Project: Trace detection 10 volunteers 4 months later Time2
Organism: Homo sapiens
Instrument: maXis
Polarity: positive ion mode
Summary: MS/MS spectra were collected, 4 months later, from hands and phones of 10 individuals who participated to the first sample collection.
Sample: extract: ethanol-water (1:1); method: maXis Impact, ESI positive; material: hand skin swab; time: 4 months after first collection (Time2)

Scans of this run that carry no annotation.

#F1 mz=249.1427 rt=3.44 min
{"mz_values": [249.145,229.072,153.052,217.068,199.031,217.048,133.101,219.070,171.119,204.144,190.110,111.111,167.046,149.090,230.159,189.130,207.027,232.076,159.011,189.043,199.059,191.131], "intensity_values": [1.00,0.13,0.11,0.11,0.11,0.11,0.10,0.10,0.10,0.10,0.10,0.09,0.09,0.08,0.08,0.08,0.08,0.08,0.08,0.08,0.07,0.07]}

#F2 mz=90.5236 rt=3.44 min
{"mz_values": [88.021,79.014,88.005,80.013,87.977], "intensity_values": [1.00,0.48,0.46,0.42,0.16]}

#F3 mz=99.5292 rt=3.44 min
{"mz_values": [79.014,88.023,98.005,89.023,97.028,88.003], "intensity_values": [1.00,0.62,0.60,0.52,0.45,0.43]}

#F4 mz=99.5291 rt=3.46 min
{"mz_values": [88.021,88.003,90.002,97.024,86.999,90.896,88.864], "intensity_values": [1.00,0.45,0.45,0.41,0.36,0.14,0.10]}

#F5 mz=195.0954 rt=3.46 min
{"mz_values": [195.095,166.062,128.952,131.033,185.086,158.059,177.130,174.076,137.096,138.064,167.116,156.076,129.054,159.114,179.104,139.006,176.030,162.879,144.973,110.008,181.813,153.948], "intensity_values": [1.00,0.23,0.22,0.20,0.20,0.19,0.19,0.18,0.17,0.17,0.17,0.16,0.15,0.15,0.14,0.13,0.13,0.12,0.10,0.09,0.09,0.09]}

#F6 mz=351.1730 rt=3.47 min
{"mz_values": [235.097,349.199,333.199,335.151,311.205,129.101,152.047,157.105,248.131,293.137,294.184,274.099,84.960,139.055,193.998,141.100,153.126,313.163,95.048,143.038,322.727,315.096], "intensity_values": [1.00,0.78,0.61,0.50,0.45,0.42,0.42,0.41,0.40,0.40,0.40,0.38,0.37,0.37,0.36,0.36,0.36,0.36,0.35,0.35,0.35,0.34]}

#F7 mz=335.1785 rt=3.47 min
{"mz_values": [335.181,114.089,138.057,137.060,168.072,228.158,319.147,133.101,285.150,291.086,319.194,285.077,105.035,179.038,95.054,181.083,272.178,325.748,121.063,328.159,189.166,259.119], "intensity_values": [1.00,0.71,0.40,0.35,0.34,0.34,0.29,0.27,0.27,0.25,0.24,0.23,0.22,0.22,0.21,0.21,0.21,0.21,0.21,0.21,0.20,0.20]}

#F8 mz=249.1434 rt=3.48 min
{"mz_values": [249.146,214.179,217.072,157.095,135.080,204.108,173.097,170.072,230.006,228.099,191.098,196.127,225.097,131.079,147.055,204.057,184.969,189.051,170.968,206.055,211.059,140.005], "intensity_values": [1.00,0.12,0.12,0.11,0.11,0.11,0.10,0.10,0.10,0.10,0.10,0.09,0.09,0.09,0.09,0.08,0.08,0.08,0.08,0.08,0.08,0.08]}

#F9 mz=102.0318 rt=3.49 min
{"mz_values": [88.022,79.017,91.031,102.031,97.026,81.935,100.030,84.958,94.127,100.071,90.960], "intensity_values": [1.00,0.66,0.39,0.27,0.22,0.21,0.21,0.19,0.12,0.08,0.08]}

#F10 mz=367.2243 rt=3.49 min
{"mz_values": [365.190,117.054,365.138,350.164,349.200,350.198,349.110,125.092,195.142,203.063,226.078,350.241,255.060,293.147,175.097,159.077,229.107,319.105,233.140,321.142,241.195,255.162], "intensity_values": [1.00,0.85,0.58,0.28,0.26,0.26,0.23,0.22,0.22,0.22,0.22,0.22,0.21,0.20,0.20,0.19,0.19,0.19,0.19,0.19,0.18,0.18]}

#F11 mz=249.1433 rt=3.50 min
{"mz_values": [249.146,190.158,100.081,149.022,225.052,221.111,115.958,161.132,221.078,195.044,109.102,179.070,233.154,167.085,172.089,215.144,229.092,220.097,228.099,240.139,156.990,239.085], "intensity_values": [1.00,0.09,0.08,0.08,0.08,0.08,0.07,0.07,0.07,0.07,0.07,0.07,0.07,0.07,0.07,0.07,0.07,0.06,0.06,0.06,0.06,0.06]}

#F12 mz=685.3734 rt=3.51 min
{"mz_values": [685.379,682.883,380.090,298.174,187.037,393.227,134.090,135.083,553.141,210.074,600.246,120.083,177.125,185.050,609.080,682.365,227.132,304.007,335.206,348.181,338.149,393.199], "intensity_values": [1.00,0.07,0.05,0.05,0.05,0.05,0.04,0.04,0.04,0.04,0.04,0.04,0.04,0.04,0.04,0.04,0.04,0.04,0.04,0.04,0.04,0.04]}

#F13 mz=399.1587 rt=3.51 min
{"mz_values": [399.162,161.094,181.046,397.216,167.072,197.070,319.852,150.066,340.224,363.254,397.188,233.794,267.148,187.070,133.089,219.106,297.261,137.058,173.078,177.107,303.088,362.121], "intensity_values": [1.00,0.37,0.36,0.29,0.24,0.24,0.24,0.23,0.22,0.22,0.21,0.20,0.20,0.20,0.19,0.19,0.19,0.19,0.19,0.19,0.19,0.19]}

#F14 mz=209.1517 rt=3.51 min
{"mz_values": [209.153,109.099,143.997,166.057,99.047,113.984,149.136,201.066,160.050,149.097,105.067,149.064,127.073,135.124,111.041,172.126,185.017,105.035,165.081,139.067,150.129,178.051], "intensity_values": [1.00,0.61,0.53,0.52,0.51,0.49,0.47,0.46,0.46,0.45,0.43,0.43,0.42,0.42,0.41,0.41,0.40,0.40,0.40,0.39,0.39,0.39]}

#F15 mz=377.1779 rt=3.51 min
{"mz_values": [359.174,231.120,213.113,232.131,185.079,242.012,375.230,263.122,203.085,303.163,157.088,173.130,193.059,212.130,165.099,183.100,299.220,305.105,360.676,171.104,137.061,177.102], "intensity_values": [1.00,0.84,0.47,0.41,0.38,0.38,0.37,0.36,0.35,0.35,0.32,0.30,0.30,0.30,0.29,0.29,0.28,0.28,0.28,0.27,0.26,0.26]}

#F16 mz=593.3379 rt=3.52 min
{"mz_values": [177.109,210.116,593.336,591.330,188.102,591.297,89.061,254.139,133.083,91.063,365.199,232.130,533.325,320.183,569.308,591.240,261.128,275.141,366.181,144.078,122.063,419.227], "intensity_values": [1.00,0.79,0.70,0.62,0.59,0.52,0.50,0.48,0.44,0.42,0.37,0.34,0.34,0.31,0.31,0.31,0.27,0.27,0.26,0.26,0.25,0.25]}

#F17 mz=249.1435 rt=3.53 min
{"mz_values": [249.145,198.060,220.097,218.132,203.066,213.027,210.051,113.991,239.082,189.032,101.057,134.099,133.082,232.099,233.198,123.114,247.125,193.076,112.986,175.115,240.065,95.052], "intensity_values": [1.00,0.14,0.12,0.12,0.12,0.12,0.11,0.11,0.11,0.10,0.10,0.09,0.09,0.09,0.09,0.09,0.09,0.09,0.09,0.09,0.08,0.08]}

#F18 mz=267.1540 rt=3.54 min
{"mz_values": [267.154,198.223,166.096,161.137,249.103,105.065,247.122,97.099,148.112,121.102,220.244,223.131,150.051,114.091,141.093,237.166,251.162,188.062,113.058,147.121,166.124,185.007], "intensity_values": [1.00,0.21,0.20,0.19,0.19,0.19,0.19,0.18,0.18,0.18,0.18,0.18,0.18,0.17,0.17,0.16,0.16,0.15,0.15,0.15,0.15,0.15]}

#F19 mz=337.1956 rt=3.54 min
{"mz_values": [337.197,335.184,169.048,227.120,319.185,304.146,139.062,303.185,320.186,226.069,129.083,184.049,291.096,315.114,211.140,301.189,327.194,249.025,259.052,277.168,313.213,221.049], "intensity_values": [1.00,0.44,0.20,0.14,0.14,0.12,0.12,0.12,0.11,0.11,0.11,0.11,0.11,0.11,0.10,0.10,0.10,0.10,0.10,0.10,0.10,0.10]}

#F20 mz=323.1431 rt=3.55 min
{"mz_values": [323.148,135.078,247.016,321.243,163.024,251.127,181.049,281.172,223.155,306.246,241.105,321.128,305.156,321.169,163.111,175.110,227.021,277.178,145.105,225.142,269.149,287.164], "intensity_values": [1.00,0.10,0.07,0.07,0.07,0.07,0.06,0.06,0.06,0.06,0.06,0.06,0.06,0.06,0.06,0.06,0.06,0.06,0.06,0.06,0.06,0.06]}

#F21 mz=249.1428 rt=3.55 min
{"mz_values": [249.146,173.138,173.046,231.168,215.045,240.077,202.081,134.993,189.158,205.045,239.101,215.138,153.098,225.124,236.091,175.123,188.111,188.999,221.049,157.100,190.046,199.129], "intensity_values": [1.00,0.13,0.13,0.13,0.12,0.10,0.10,0.10,0.10,0.10,0.10,0.09,0.09,0.09,0.09,0.09,0.09,0.09,0.09,0.09,0.09,0.09]}

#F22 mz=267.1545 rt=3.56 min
{"mz_values": [267.155,249.143,156.069,85.065,121.102,221.118,219.141,225.103,98.985,214.153,260.116,171.083,84.047,234.108,136.126,120.090,137.142,189.032,161.096,166.098,236.076,125.097], "intensity_values": [1.00,0.14,0.14,0.13,0.13,0.13,0.13,0.13,0.12,0.12,0.12,0.12,0.12,0.12,0.11,0.11,0.11,0.11,0.11,0.11,0.11,0.10]}

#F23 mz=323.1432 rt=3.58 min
{"mz_values": [176.075,303.182,121.101,287.191,243.137,307.194,279.106,252.134,276.152,321.173,289.149,295.100,156.111,195.005,229.116,243.025,99.040,247.103,109.106,189.103,107.082,110.070], "intensity_values": [1.00,0.69,0.59,0.58,0.57,0.57,0.55,0.55,0.55,0.54,0.53,0.48,0.47,0.46,0.46,0.45,0.44,0.44,0.43,0.43,0.42,0.42]}

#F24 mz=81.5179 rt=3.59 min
{"mz_values": [79.016,76.511], "intensity_values": [1.00,0.60]}

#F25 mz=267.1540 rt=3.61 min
{"mz_values": [267.156,243.099,162.085,236.121,205.062,95.087,183.108,259.080,244.112,261.106,225.111,98.986,137.097,235.117,265.144,197.059,193.081,207.139,222.890,121.036,216.073,241.158], "intensity_values": [1.00,0.20,0.19,0.19,0.18,0.18,0.18,0.17,0.17,0.16,0.16,0.15,0.15,0.15,0.15,0.15,0.14,0.14,0.14,0.14,0.14,0.14]}

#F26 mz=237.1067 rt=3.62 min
{"mz_values": [237.108,195.099,153.043,193.070,218.929,189.128,214.115,93.068,155.118,208.175,223.024,159.009,173.128,216.100,163.050,227.132,200.942,191.065,213.108,193.048,228.099,220.141], "intensity_values": [1.00,0.40,0.19,0.19,0.18,0.18,0.18,0.17,0.16,0.16,0.16,0.16,0.16,0.16,0.15,0.15,0.15,0.14,0.14,0.13,0.13,0.13]}

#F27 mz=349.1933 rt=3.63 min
{"mz_values": [349.198,226.108,235.106,317.082,289.692,151.106,336.143,191.148,283.144,151.033,276.321,316.182,126.138,239.175,121.104,347.179,137.063,235.129,109.100,286.193,327.093,95.050], "intensity_values": [1.00,0.17,0.16,0.16,0.15,0.15,0.15,0.15,0.15,0.14,0.14,0.13,0.13,0.13,0.13,0.13,0.13,0.13,0.13,0.13,0.13,0.12]}

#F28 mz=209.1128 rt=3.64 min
{"mz_values": [209.115,133.101,191.137,125.984,105.030,156.061,123.079,97.893,95.085,199.085,177.115,191.065,107.085,137.093,125.061,201.077,169.113,109.062,127.980,175.148,166.057,109.103], "intensity_values": [1.00,0.45,0.29,0.27,0.22,0.20,0.18,0.18,0.17,0.17,0.17,0.17,0.16,0.16,0.16,0.16,0.15,0.15,0.14,0.14,0.13,0.13]}

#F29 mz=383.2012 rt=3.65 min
{"mz_values": [381.218,225.106,291.161,223.092,123.042,151.041,265.073,233.074,252.166,301.086,199.124,292.119,295.110,221.084,220.094,365.199,192.098,110.070,233.107,201.080,342.942,374.096], "intensity_values": [1.00,0.64,0.58,0.54,0.53,0.49,0.49,0.48,0.47,0.47,0.46,0.46,0.46,0.43,0.42,0.42,0.42,0.41,0.41,0.40,0.40,0.40]}

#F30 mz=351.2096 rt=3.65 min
{"mz_values": [351.210,153.090,349.196,333.198,275.065,260.132,249.157,193.081,309.112,114.093,195.105,201.080,316.069,317.188,97.065,159.117,273.131,135.085,235.095,250.119,296.085,149.095], "intensity_values": [1.00,0.18,0.15,0.15,0.14,0.14,0.13,0.12,0.12,0.12,0.12,0.11,0.11,0.11,0.11,0.11,0.11,0.10,0.10,0.10,0.10,0.10]}

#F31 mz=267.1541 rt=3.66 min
{"mz_values": [267.158,206.101,165.075,205.074,227.094,159.112,162.070,225.070,174.077,175.057,185.080,145.066,249.176,181.121,227.117,163.068,205.139,121.106,202.947,160.087,104.998,109.104], "intensity_values": [1.00,0.15,0.15,0.13,0.13,0.12,0.12,0.12,0.12,0.12,0.12,0.11,0.11,0.11,0.11,0.11,0.11,0.10,0.10,0.10,0.10,0.10]}

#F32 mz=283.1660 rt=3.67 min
{"mz_values": [107.048,283.164,189.124,95.084,252.150,170.092,217.089,113.032,204.094,172.126,183.106,143.088,154.064,214.068,225.085,105.047,86.099,148.056,187.105,191.073,225.115,248.178], "intensity_values": [1.00,0.57,0.29,0.24,0.15,0.15,0.13,0.13,0.13,0.12,0.12,0.12,0.12,0.12,0.11,0.11,0.11,0.11,0.11,0.11,0.11,0.10]}

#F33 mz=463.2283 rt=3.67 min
{"mz_values": [307.166,283.169,107.050,349.177,281.151,133.068,461.251,392.194,435.218,131.048,350.175,410.191,189.123,211.076,117.019,155.103,145.066,233.086,166.055,173.101,225.083,394.692], "intensity_values": [1.00,0.99,0.76,0.67,0.61,0.56,0.46,0.43,0.43,0.41,0.40,0.38,0.38,0.37,0.34,0.34,0.33,0.33,0.33,0.32,0.32,0.32]}

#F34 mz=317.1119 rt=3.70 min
{"mz_values": [317.111,201.008,283.077,301.189,186.036,305.153,310.671,155.025,215.047,211.076,251.093,262.110,87.044,99.077,104.996,130.048,133.052,295.154,297.120,315.220,134.062,124.991], "intensity_values": [1.00,0.57,0.48,0.39,0.36,0.36,0.36,0.35,0.35,0.34,0.34,0.34,0.33,0.33,0.33,0.32,0.32,0.32,0.32,0.32,0.31,0.30]}

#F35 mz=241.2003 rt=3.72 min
{"mz_values": [241.203,99.041,205.153,220.088,123.117,229.122,127.838,124.121,167.103,187.023,149.097,184.041,189.021,187.116,198.086,133.098,186.113,139.109,139.081,168.113,201.176,91.057], "intensity_values": [1.00,0.05,0.05,0.05,0.04,0.04,0.04,0.04,0.04,0.04,0.04,0.04,0.04,0.04,0.04,0.04,0.04,0.04,0.04,0.04,0.04,0.03]}

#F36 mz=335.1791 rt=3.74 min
{"mz_values": [335.182,333.174,233.293,317.224,272.175,328.156,197.108,218.079,222.103,317.163,319.194,296.133,99.080,93.064,114.093,251.093,251.120,133.094,185.045,219.074,172.155,317.695], "intensity_values": [1.00,0.14,0.13,0.13,0.12,0.12,0.12,0.12,0.11,0.11,0.11,0.11,0.11,0.10,0.10,0.10,0.10,0.10,0.10,0.10,0.10,0.10]}

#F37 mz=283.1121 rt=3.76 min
{"mz_values": [283.116,107.049,211.088,189.126,264.118,97.061,171.067,253.093,183.068,179.011,253.140,204.074,99.084,108.054,127.148,224.101,265.265,239.101,179.107,197.118,211.163,147.079], "intensity_values": [1.00,0.93,0.41,0.35,0.27,0.25,0.24,0.23,0.22,0.22,0.21,0.21,0.20,0.20,0.20,0.20,0.20,0.20,0.19,0.19,0.19,0.18]}

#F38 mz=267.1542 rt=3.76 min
{"mz_values": [267.156,131.083,265.203,251.115,213.041,152.064,257.085,147.041,198.035,181.081,205.156,123.077,159.112,176.133,248.102,190.095,231.139,265.070,93.070,99.040,220.097,211.108], "intensity_values": [1.00,0.17,0.16,0.15,0.15,0.15,0.15,0.14,0.14,0.14,0.14,0.13,0.13,0.13,0.13,0.12,0.12,0.12,0.12,0.12,0.12,0.12]}

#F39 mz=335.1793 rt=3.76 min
{"mz_values": [335.182,333.172,245.102,151.040,173.051,298.081,326.661,319.154,171.132,206.078,241.198,137.057,146.060,251.033,245.068,331.010,120.070,165.097,235.074,254.005,313.145,237.073], "intensity_values": [1.00,0.18,0.13,0.12,0.12,0.12,0.12,0.11,0.11,0.11,0.11,0.11,0.10,0.10,0.10,0.10,0.10,0.10,0.10,0.10,0.10,0.09]}

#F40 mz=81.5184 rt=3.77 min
{"mz_values": [79.017], "intensity_values": [1.00]}

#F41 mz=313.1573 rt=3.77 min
{"mz_values": [313.160,133.062,297.146,107.049,295.188,207.136,228.117,209.114,311.229,155.182,159.061,102.051,185.101,277.130,125.058,222.127,177.092,193.153,109.064,235.083,137.097,165.074], "intensity_values": [1.00,0.58,0.51,0.44,0.38,0.35,0.32,0.32,0.32,0.28,0.27,0.26,0.26,0.26,0.26,0.26,0.25,0.25,0.25,0.25,0.25,0.25]}

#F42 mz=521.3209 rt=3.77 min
{"mz_values": [521.326,519.281,249.109,133.083,516.454,163.078,272.173,321.172,183.065,335.174,117.090,199.123,104.068,253.040,475.755,317.163,99.048,155.095,450.201,498.974,127.097,85.896], "intensity_values": [1.00,0.67,0.37,0.31,0.28,0.26,0.26,0.25,0.25,0.25,0.24,0.24,0.24,0.24,0.24,0.23,0.23,0.23,0.22,0.22,0.21,0.21]}

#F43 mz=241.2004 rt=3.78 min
{"mz_values": [241.203,123.115,81.078,182.137,219.091,171.142,185.009,140.145,91.053,204.085,121.113,201.114,196.166,216.043,160.054,164.096,223.167,84.077,180.032,185.114,177.122,222.091], "intensity_values": [1.00,0.09,0.03,0.03,0.03,0.03,0.03,0.03,0.03,0.03,0.03,0.03,0.02,0.02,0.02,0.02,0.02,0.02,0.02,0.02,0.02,0.02]}

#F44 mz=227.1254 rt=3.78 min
{"mz_values": [227.127,163.109,209.118,135.115,145.099,141.031,208.163,209.155,208.083,180.141,182.126,97.100,173.126,186.982,126.975,149.097,113.963,149.024,95.051,99.115,136.049,193.122], "intensity_values": [1.00,0.19,0.17,0.14,0.13,0.11,0.10,0.10,0.09,0.09,0.09,0.09,0.09,0.09,0.09,0.09,0.08,0.08,0.08,0.08,0.08,0.08]}

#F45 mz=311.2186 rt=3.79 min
{"mz_values": [293.211,211.170,169.124,121.107,239.122,193.168,243.108,288.977,277.116,295.185,99.082,127.108,247.097,281.131,293.136,125.094,130.905,197.000,155.110,169.068,247.069,168.053], "intensity_values": [1.00,0.99,0.75,0.62,0.60,0.59,0.59,0.59,0.58,0.58,0.57,0.57,0.57,0.57,0.57,0.55,0.55,0.55,0.54,0.54,0.54,0.54]}

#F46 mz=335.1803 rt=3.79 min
{"mz_values": [335.180,305.699,226.089,250.078,245.098,289.207,276.201,267.014,115.070,211.114,319.191,232.068,317.223,182.062,233.085,298.188,317.181,123.037,217.080,261.147,255.097,318.230], "intensity_values": [1.00,0.15,0.15,0.15,0.14,0.14,0.13,0.13,0.13,0.12,0.12,0.12,0.12,0.11,0.11,0.11,0.11,0.11,0.11,0.11,0.10,0.10]}

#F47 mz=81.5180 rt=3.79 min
{"mz_values": [79.014], "intensity_values": [1.00]}

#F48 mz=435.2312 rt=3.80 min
{"mz_values": [435.229,433.222,124.077,177.112,433.262,127.074,133.082,249.106,417.195,419.273,245.173,276.155,424.428,410.106,265.141,359.101,410.283,168.071,102.067,208.114,316.663,89.057], "intensity_values": [1.00,0.57,0.31,0.30,0.29,0.26,0.24,0.23,0.22,0.22,0.21,0.19,0.19,0.18,0.17,0.17,0.17,0.16,0.16,0.16,0.16,0.16]}

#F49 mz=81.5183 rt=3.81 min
{"mz_values": [79.018], "intensity_values": [1.00]}

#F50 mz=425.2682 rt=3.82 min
{"mz_values": [117.052,401.167,423.261,175.095,360.652,425.273,130.094,205.010,423.192,172.073,202.055,180.101,157.089,252.110,296.078,337.153,117.086,227.123,321.077,193.142,205.099,260.138], "intensity_values": [1.00,0.41,0.40,0.33,0.27,0.24,0.22,0.22,0.22,0.21,0.21,0.20,0.20,0.20,0.20,0.20,0.20,0.20,0.19,0.19,0.19,0.19]}

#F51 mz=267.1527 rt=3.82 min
{"mz_values": [267.155,249.150,238.141,216.096,246.078,189.167,173.114,95.875,209.071,185.028,209.146,172.068,246.115,230.123,221.042,109.029,189.141,234.095,245.077,217.080,164.014,225.129], "intensity_values": [1.00,0.26,0.24,0.22,0.20,0.19,0.18,0.18,0.18,0.18,0.18,0.17,0.17,0.16,0.16,0.16,0.15,0.15,0.15,0.15,0.15,0.15]}

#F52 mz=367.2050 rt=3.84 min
{"mz_values": [195.099,365.135,349.194,365.194,228.051,365.224,250.154,177.096,247.083,305.261,221.031,198.049,273.071,308.227,155.098,186.047,344.144,248.124,106.065,109.075,311.141,175.110], "intensity_values": [1.00,0.56,0.33,0.31,0.31,0.30,0.29,0.29,0.28,0.28,0.28,0.27,0.27,0.27,0.27,0.27,0.27,0.26,0.26,0.26,0.26,0.25]}

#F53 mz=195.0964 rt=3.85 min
{"mz_values": [195.096,173.083,138.070,167.005,109.102,128.914,185.053,97.989,173.062,177.092,159.122,135.078,143.088,137.091,175.094,131.086,149.134,163.063,89.066,184.079,136.072,151.109], "intensity_values": [1.00,0.28,0.08,0.08,0.07,0.07,0.07,0.06,0.06,0.06,0.06,0.05,0.05,0.05,0.05,0.05,0.05,0.05,0.05,0.05,0.05,0.04]}

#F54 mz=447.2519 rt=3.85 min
{"mz_values": [447.257,245.137,389.253,227.129,445.239,133.101,429.220,388.204,422.749,377.129,389.214,396.201,95.083,203.047,133.080,162.078,362.171,397.231,402.904,437.210,175.097,443.990], "intensity_values": [1.00,0.10,0.10,0.09,0.09,0.07,0.05,0.05,0.05,0.05,0.05,0.04,0.04,0.04,0.04,0.04,0.04,0.03,0.03,0.03,0.03,0.03]}

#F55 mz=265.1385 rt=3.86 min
{"mz_values": [265.141,177.014,164.124,167.063,242.049,243.090,165.084,184.082,222.181,256.075,170.116,129.054,135.111,194.087,155.125,185.015,113.087,159.024,247.173,114.057,155.044,178.072], "intensity_values": [1.00,0.28,0.27,0.25,0.25,0.24,0.23,0.22,0.22,0.21,0.21,0.20,0.20,0.20,0.20,0.20,0.19,0.19,0.19,0.17,0.17,0.17]}

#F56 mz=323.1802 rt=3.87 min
{"mz_values": [323.182,307.185,111.044,165.092,276.079,146.104,175.113,286.096,287.113,128.057,143.114,177.128,321.164,321.211,129.063,305.209,313.153,97.107,225.044,238.043,301.106,135.078], "intensity_values": [1.00,0.38,0.38,0.37,0.32,0.29,0.29,0.28,0.28,0.27,0.27,0.27,0.27,0.27,0.26,0.26,0.26,0.25,0.25,0.25,0.25,0.25]}

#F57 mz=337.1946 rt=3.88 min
{"mz_values": [337.200,335.181,319.192,313.118,127.112,332.086,241.111,243.093,327.122,283.068,291.181,185.123,248.115,297.067,309.098,107.047,210.129,173.995,189.087,305.157,147.080,217.160], "intensity_values": [1.00,0.41,0.21,0.19,0.18,0.17,0.14,0.14,0.14,0.13,0.13,0.13,0.13,0.12,0.12,0.12,0.12,0.12,0.12,0.12,0.12,0.12]}

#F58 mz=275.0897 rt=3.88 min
{"mz_values": [148.986,150.974,275.087,166.083,116.042,181.150,245.096,157.054,167.000,253.077,255.117,259.132,254.129,188.969,179.048,180.030,129.095,168.084,213.120,226.093,217.139,149.996], "intensity_values": [1.00,0.29,0.25,0.25,0.23,0.22,0.22,0.21,0.21,0.20,0.19,0.19,0.18,0.18,0.17,0.17,0.17,0.17,0.17,0.16,0.16,0.16]}

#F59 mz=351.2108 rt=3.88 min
{"mz_values": [351.212,349.199,292.061,327.077,309.068,99.042,287.100,177.057,263.099,237.095,247.132,232.081,153.085,349.244,201.084,203.946,328.079,335.195,264.079,347.694,136.121,189.095], "intensity_values": [1.00,0.57,0.23,0.20,0.19,0.16,0.15,0.15,0.14,0.13,0.12,0.12,0.12,0.12,0.11,0.11,0.11,0.11,0.11,0.11,0.11,0.11]}

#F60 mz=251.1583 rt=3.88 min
{"mz_values": [251.161,230.116,205.081,186.072,239.116,108.964,229.104,243.106,129.097,119.117,127.112,159.117,175.113,232.075,183.041,230.075,209.118,165.128,185.072,233.089,218.073,121.060], "intensity_values": [1.00,0.18,0.16,0.14,0.14,0.13,0.13,0.12,0.12,0.12,0.11,0.11,0.11,0.11,0.11,0.11,0.11,0.10,0.10,0.10,0.10,0.10]}

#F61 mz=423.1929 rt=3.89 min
{"mz_values": [421.259,421.211,165.089,423.195,251.170,155.051,232.126,351.201,379.729,237.098,99.044,196.172,148.992,170.090,217.125,375.128,198.139,406.230,411.175,209.017,400.104,417.113], "intensity_values": [1.00,0.57,0.40,0.37,0.34,0.27,0.26,0.25,0.25,0.24,0.23,0.23,0.23,0.22,0.22,0.22,0.22,0.22,0.21,0.21,0.21,0.21]}

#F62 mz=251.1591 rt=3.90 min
{"mz_values": [251.162,127.112,93.072,99.038,170.046,228.063,207.088,137.091,187.072,226.021,157.067,165.064,233.094,127.072,240.142,217.125,135.115,179.147,181.046,226.069,209.115,229.105], "intensity_values": [1.00,0.27,0.10,0.08,0.08,0.08,0.07,0.07,0.07,0.07,0.07,0.07,0.07,0.06,0.06,0.06,0.06,0.06,0.06,0.06,0.06,0.06]}

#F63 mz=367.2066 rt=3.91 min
{"mz_values": [367.211,365.190,93.068,365.144,365.235,308.130,114.091,332.750,119.117,239.088,218.035,321.099,360.166,184.106,289.133,339.138,220.185,235.221,195.101,293.215,298.126,351.076], "intensity_values": [1.00,0.32,0.30,0.20,0.20,0.17,0.16,0.15,0.15,0.15,0.14,0.14,0.14,0.14,0.14,0.13,0.13,0.13,0.13,0.13,0.13,0.13]}
